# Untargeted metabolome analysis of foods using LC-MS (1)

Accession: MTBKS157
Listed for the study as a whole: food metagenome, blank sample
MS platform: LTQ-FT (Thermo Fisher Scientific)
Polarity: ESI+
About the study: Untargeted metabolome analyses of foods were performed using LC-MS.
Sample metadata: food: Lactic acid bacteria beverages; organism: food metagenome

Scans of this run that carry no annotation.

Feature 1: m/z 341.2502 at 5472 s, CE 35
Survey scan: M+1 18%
122.968, 2; 175.055, 3; 247.206, 2; 249.277, 5; 301.217, 5; 307.106, 7; 325.222, 100

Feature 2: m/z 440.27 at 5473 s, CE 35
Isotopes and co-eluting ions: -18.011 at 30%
140.983, 6; 150.935, 4; 166.968, 6; 175.220, 20; 188.773, 8; 190.979, 8; 199.129, 17; 200.001, 20; 200.954, 17; 221.121, 20; 229.253, 30; 245.189, 19; 261.263, 17; 276.948, 14; 339.225, 25; 342.056, 27; 346.403, 10; 348.099, 21; 357.655, 7; 367.309, 18; 369.326, 13; 371.022, 29; 374.946, 8; 387.046, 14; 394.080, 13; 397.028, 8; 404.270, 12; 405.347, 19; 406.394, 13; 421.167, 10; 422.167, 100; 423.315, 16; 425.132, 12

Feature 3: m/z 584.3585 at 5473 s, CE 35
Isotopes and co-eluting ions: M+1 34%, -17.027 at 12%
375.168, 2; 463.281, 13; 566.224, 4; 567.257, 100

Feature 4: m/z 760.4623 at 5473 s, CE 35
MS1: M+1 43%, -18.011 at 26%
264.790, 2; 373.287, 12; 461.083, 4; 497.659, 3; 507.169, 2; 548.980, 4; 593.215, 2; 638.786, 2; 639.403, 8; 655.306, 5; 693.607, 7; 699.374, 5; 742.104, 4; 743.287, 100

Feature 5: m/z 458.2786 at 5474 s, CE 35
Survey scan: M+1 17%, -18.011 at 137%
149.116, 20; 177.126, 20; 269.237, 10; 273.197, 27; 353.432, 5; 354.263, 16; 355.101, 15; 388.698, 13; 391.415, 11; 409.279, 9; 412.665, 14; 422.811, 31; 426.191, 13; 427.202, 27; 430.461, 34; 439.323, 32; 440.055, 100; 440.724, 23; 441.384, 57

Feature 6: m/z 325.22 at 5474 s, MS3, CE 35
109.193, 2; 110.920, 3; 121.149, 5; 129.061, 6; 131.174, 2; 152.730, 12; 155.044, 3; 169.035, 8; 171.179, 6; 183.967, 6; 185.269, 6; 192.338, 2; 195.204, 4; 198.931, 2; 247.295, 52; 249.259, 23; 277.428, 3; 279.314, 7; 285.250, 5; 289.101, 8; 296.926, 5; 307.303, 100; 309.150, 4

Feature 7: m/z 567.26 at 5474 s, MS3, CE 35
279.103, 2; 357.074, 2; 359.312, 12; 373.236, 7; 419.307, 3; 463.222, 100

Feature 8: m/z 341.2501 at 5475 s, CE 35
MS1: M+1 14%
301.185, 8; 307.170, 4; 325.247, 100

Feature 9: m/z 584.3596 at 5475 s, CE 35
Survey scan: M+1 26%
463.369, 19; 567.263, 100

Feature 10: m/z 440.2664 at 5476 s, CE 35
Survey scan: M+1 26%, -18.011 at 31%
145.121, 4; 150.907, 8; 170.025, 9; 171.119, 9; 213.026, 22; 219.187, 14; 245.188, 22; 252.942, 7; 259.236, 11; 263.174, 16; 281.123, 9; 282.159, 17; 290.901, 6; 292.972, 14; 299.220, 5; 317.284, 9; 322.166, 5; 324.163, 5; 333.863, 8; 337.087, 38; 339.263, 38; 346.177, 7; 348.349, 10; 357.226, 11; 369.060, 8; 373.385, 11; 387.287, 7; 389.231, 17; 391.121, 18; 392.719, 17; 399.042, 28; 405.202, 18; 409.287, 20; 412.431, 8; 422.352, 100; 423.426, 6

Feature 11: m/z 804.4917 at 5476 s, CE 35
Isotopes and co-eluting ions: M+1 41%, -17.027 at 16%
303.287, 3; 311.386, 3; 352.975, 14; 416.860, 11; 463.437, 7; 551.391, 2; 565.156, 11; 593.185, 3; 595.215, 8; 637.342, 9; 683.533, 27; 699.661, 12; 739.653, 8; 743.356, 5; 787.252, 100

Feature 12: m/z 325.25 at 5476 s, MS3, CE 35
116.860, 3; 120.867, 7; 137.383, 5; 152.067, 4; 156.908, 7; 159.998, 3; 161.053, 4; 167.157, 8; 168.996, 6; 171.018, 2; 181.052, 8; 185.097, 7; 191.069, 7; 198.240, 3; 206.938, 3; 211.043, 4; 213.225, 10; 227.422, 8; 228.927, 7; 231.345, 4; 247.345, 16; 249.150, 6; 268.909, 5; 271.276, 5; 288.655, 5; 297.556, 18; 307.155, 100; 307.795, 12

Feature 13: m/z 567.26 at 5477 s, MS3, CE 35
225.312, 3; 359.207, 20; 373.337, 6; 375.143, 2; 416.559, 3; 419.162, 5; 445.408, 2; 463.177, 100; 463.847, 2

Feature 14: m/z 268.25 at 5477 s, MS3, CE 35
212.106, 100; 252.247, 5

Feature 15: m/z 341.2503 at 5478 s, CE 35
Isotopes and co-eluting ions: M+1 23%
151.088, 2; 249.307, 2; 301.319, 8; 307.299, 4; 325.258, 100

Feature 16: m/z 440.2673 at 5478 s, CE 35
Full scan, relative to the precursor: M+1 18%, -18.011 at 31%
133.088, 6; 161.171, 10; 171.188, 13; 179.081, 12; 197.180, 6; 209.097, 6; 228.226, 8; 245.212, 17; 253.074, 5; 258.831, 15; 269.183, 10; 275.281, 11; 282.224, 6; 295.087, 7; 298.083, 6; 300.767, 8; 304.925, 5; 313.033, 7; 338.089, 8; 362.794, 6; 363.399, 5; 366.282, 15; 371.029, 8; 373.287, 6; 386.954, 9; 394.081, 14; 399.371, 7; 403.069, 7; 404.652, 30; 405.471, 21; 411.074, 9; 411.910, 8; 421.234, 19; 422.220, 100; 423.431, 14; 425.257, 7

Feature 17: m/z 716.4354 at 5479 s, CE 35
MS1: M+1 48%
313.048, 2; 365.333, 2; 401.362, 3; 411.364, 3; 417.088, 7; 505.052, 3; 586.554, 3; 593.358, 4; 595.270, 17; 637.192, 2; 699.247, 100; 699.879, 3

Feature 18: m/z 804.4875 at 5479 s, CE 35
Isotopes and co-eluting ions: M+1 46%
309.245, 3; 311.048, 6; 357.251, 2; 373.342, 16; 397.286, 2; 417.091, 6; 419.218, 7; 442.157, 3; 459.235, 3; 505.112, 2; 576.984, 4; 588.802, 3; 637.130, 5; 681.411, 3; 683.284, 17; 743.321, 9; 769.010, 5; 785.808, 6; 787.246, 100; 787.949, 10

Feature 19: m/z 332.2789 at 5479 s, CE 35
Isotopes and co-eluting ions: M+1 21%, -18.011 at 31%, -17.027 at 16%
161.099, 38; 162.142, 54; 175.207, 25; 213.204, 47; 233.228, 31; 238.155, 32; 239.264, 23; 260.952, 100; 283.222, 12; 301.034, 52; 309.352, 39; 315.308, 38

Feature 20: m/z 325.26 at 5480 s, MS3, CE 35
108.894, 4; 117.036, 3; 121.204, 4; 123.084, 3; 136.862, 5; 143.015, 2; 149.829, 5; 151.103, 5; 157.168, 9; 159.021, 7; 164.997, 3; 167.167, 4; 169.029, 15; 171.017, 5; 185.067, 2; 199.263, 3; 203.200, 8; 213.098, 9; 215.075, 2; 247.194, 26; 249.387, 4; 267.176, 10; 289.206, 22; 297.260, 9; 307.300, 100

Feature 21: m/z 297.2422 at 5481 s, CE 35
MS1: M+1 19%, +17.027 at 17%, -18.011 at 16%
138.958, 3; 153.117, 2; 193.140, 2; 197.128, 7; 221.255, 3; 224.889, 3; 237.204, 8; 239.141, 11; 243.047, 5; 261.208, 6; 279.232, 100

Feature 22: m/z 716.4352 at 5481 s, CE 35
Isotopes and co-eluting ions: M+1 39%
210.834, 2; 467.378, 2; 504.919, 3; 595.363, 14; 611.094, 4; 645.027, 2; 681.284, 2; 699.315, 100

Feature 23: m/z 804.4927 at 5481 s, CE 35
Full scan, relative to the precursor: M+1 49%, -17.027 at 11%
249.086, 27; 399.131, 14; 428.347, 6; 441.414, 3; 489.107, 10; 504.471, 12; 509.493, 2; 555.705, 6; 577.645, 7; 593.520, 4; 611.424, 3; 670.450, 5; 680.949, 5; 683.417, 46; 699.021, 26; 719.657, 36; 785.799, 3; 787.355, 100

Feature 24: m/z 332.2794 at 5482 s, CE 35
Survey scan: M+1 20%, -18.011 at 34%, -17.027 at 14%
99.055, 41; 239.190, 72; 287.316, 17; 303.000, 17; 315.289, 100

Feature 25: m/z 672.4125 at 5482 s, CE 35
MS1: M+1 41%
267.321, 2; 371.261, 3; 551.324, 12; 610.948, 4; 653.730, 14; 655.248, 100

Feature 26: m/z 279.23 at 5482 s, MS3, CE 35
80.984, 7; 92.802, 8; 94.946, 19; 96.976, 9; 108.991, 19; 110.990, 3; 112.701, 3; 115.009, 7; 119.003, 10; 121.040, 2; 122.960, 9; 131.120, 3; 133.068, 5; 134.986, 29; 136.909, 4; 139.172, 4; 141.284, 3; 145.161, 5; 147.102, 20; 155.212, 7; 163.055, 8; 165.104, 10; 167.414, 5; 169.066, 16; 175.085, 8; 183.012, 36; 193.133, 3; 196.946, 4; 203.283, 25; 219.212, 6; 221.212, 59; 233.334, 18; 235.550, 10; 237.199, 38; 243.086, 28; 261.265, 100

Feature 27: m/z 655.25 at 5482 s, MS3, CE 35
251.378, 32; 269.512, 17; 311.103, 40; 313.407, 26; 338.986, 18; 355.328, 15; 370.978, 14; 373.391, 34; 401.396, 23; 416.924, 13; 445.253, 8; 447.156, 18; 462.941, 7; 487.242, 21; 527.011, 7; 551.305, 100; 610.921, 33; 636.369, 9

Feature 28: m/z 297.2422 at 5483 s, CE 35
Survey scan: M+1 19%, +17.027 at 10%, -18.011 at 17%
123.027, 2; 139.048, 2; 152.914, 3; 196.997, 2; 221.106, 4; 237.251, 6; 239.289, 9; 243.244, 2; 255.186, 3; 261.091, 4; 279.199, 100

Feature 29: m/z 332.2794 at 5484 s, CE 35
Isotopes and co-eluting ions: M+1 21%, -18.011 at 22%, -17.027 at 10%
118.986, 3; 141.073, 7; 154.824, 6; 169.205, 14; 192.994, 11; 200.783, 3; 203.041, 11; 230.109, 5; 239.024, 6; 248.838, 4; 251.260, 11; 255.291, 2; 258.095, 13; 261.083, 35; 265.243, 4; 273.213, 8; 281.165, 13; 283.037, 19; 288.189, 16; 290.976, 4; 296.962, 5; 301.238, 16; 308.727, 7; 314.121, 100; 315.234, 98

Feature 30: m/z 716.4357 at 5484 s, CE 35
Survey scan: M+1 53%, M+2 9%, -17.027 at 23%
224.896, 3; 355.323, 5; 417.359, 3; 448.236, 5; 461.052, 4; 504.864, 3; 533.154, 2; 537.029, 8; 551.453, 3; 554.118, 2; 567.359, 5; 595.241, 12; 611.150, 3; 639.917, 3; 663.048, 3; 678.160, 3; 679.683, 2; 681.243, 5; 699.349, 100

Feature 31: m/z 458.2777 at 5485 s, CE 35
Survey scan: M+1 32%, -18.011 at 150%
171.130, 9; 190.808, 11; 285.136, 11; 286.260, 11; 343.918, 7; 391.173, 18; 413.203, 19; 417.129, 27; 422.312, 10; 430.286, 25; 438.675, 7; 439.356, 11; 440.258, 79; 441.284, 100

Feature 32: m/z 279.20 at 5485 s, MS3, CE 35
93.238, 4; 94.951, 13; 106.964, 11; 108.851, 4; 110.989, 9; 112.948, 4; 115.096, 9; 121.191, 7; 122.970, 12; 136.842, 4; 140.978, 6; 147.020, 4; 153.000, 6; 155.010, 5; 159.111, 4; 163.063, 7; 164.945, 24; 168.854, 8; 177.089, 10; 179.249, 4; 182.650, 9; 183.326, 6; 184.977, 5; 187.264, 9; 189.233, 10; 197.043, 5; 200.974, 8; 203.257, 33; 205.993, 4; 216.937, 6; 219.170, 20; 221.133, 100; 223.188, 12; 237.269, 46; 243.235, 8; 261.284, 94

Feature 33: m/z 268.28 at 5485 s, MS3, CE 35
212.072, 100; 252.085, 6

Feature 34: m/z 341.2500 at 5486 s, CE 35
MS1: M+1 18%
168.954, 2; 295.252, 2; 305.224, 4; 313.304, 2; 323.246, 100

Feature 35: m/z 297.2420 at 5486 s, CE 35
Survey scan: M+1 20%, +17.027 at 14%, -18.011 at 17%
139.106, 2; 196.980, 5; 221.095, 10; 237.199, 4; 239.105, 8; 251.058, 3; 267.216, 2; 269.917, 4; 279.172, 100

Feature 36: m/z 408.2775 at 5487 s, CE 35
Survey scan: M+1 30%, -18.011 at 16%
141.064, 5; 144.986, 4; 146.963, 3; 150.838, 4; 154.982, 3; 183.045, 5; 189.174, 3; 213.947, 3; 222.976, 3; 244.951, 2; 248.915, 5; 267.262, 4; 282.298, 3; 284.074, 3; 287.007, 5; 293.826, 20; 295.237, 6; 315.802, 2; 318.918, 3; 321.061, 6; 323.138, 12; 325.302, 7; 326.955, 3; 337.190, 6; 341.307, 23; 343.184, 42; 344.025, 5; 348.086, 3; 355.333, 19; 358.902, 25; 364.871, 4; 367.205, 8; 372.375, 14; 373.156, 4; 390.261, 100; 391.156, 26

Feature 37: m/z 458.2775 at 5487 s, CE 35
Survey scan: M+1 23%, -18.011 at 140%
180.111, 25; 187.075, 24; 267.264, 14; 283.277, 60; 319.683, 48; 321.325, 6; 347.685, 19; 364.994, 30; 391.014, 13; 404.843, 28; 408.159, 25; 409.229, 13; 416.728, 16; 422.133, 100; 427.308, 37; 440.198, 93

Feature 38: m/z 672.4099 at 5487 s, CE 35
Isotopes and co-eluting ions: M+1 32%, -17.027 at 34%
362.179, 2; 417.229, 2; 551.384, 15; 605.696, 2; 637.204, 7; 641.449, 2; 653.389, 3; 655.230, 100; 657.714, 3

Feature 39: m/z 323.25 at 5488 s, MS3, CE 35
109.138, 3; 133.071, 6; 139.042, 5; 143.117, 4; 145.217, 4; 148.937, 5; 151.044, 14; 153.094, 8; 157.011, 20; 161.066, 4; 162.752, 3; 169.033, 64; 179.075, 4; 181.213, 13; 182.784, 51; 189.136, 5; 191.162, 5; 197.039, 23; 205.298, 11; 207.068, 4; 222.929, 7; 225.275, 6; 243.518, 4; 245.344, 26; 247.184, 26; 255.284, 7; 263.267, 7; 265.279, 9; 267.028, 15; 269.237, 4; 277.231, 19; 281.317, 6; 283.511, 4; 287.386, 10; 295.202, 32; 305.313, 100

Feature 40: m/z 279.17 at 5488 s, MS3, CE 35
95.072, 15; 97.018, 21; 98.825, 10; 109.063, 25; 113.102, 8; 123.055, 8; 124.989, 4; 131.286, 5; 132.950, 5; 135.187, 5; 136.985, 23; 141.154, 7; 144.990, 10; 146.936, 4; 149.134, 6; 154.933, 8; 159.015, 12; 161.149, 13; 163.128, 36; 168.944, 67; 169.549, 7; 177.040, 5; 181.278, 15; 183.132, 35; 194.936, 6; 199.195, 8; 203.190, 55; 206.989, 8; 217.018, 11; 219.149, 5; 221.265, 99; 235.268, 24; 237.230, 76; 243.331, 52; 261.215, 100; 269.617, 8
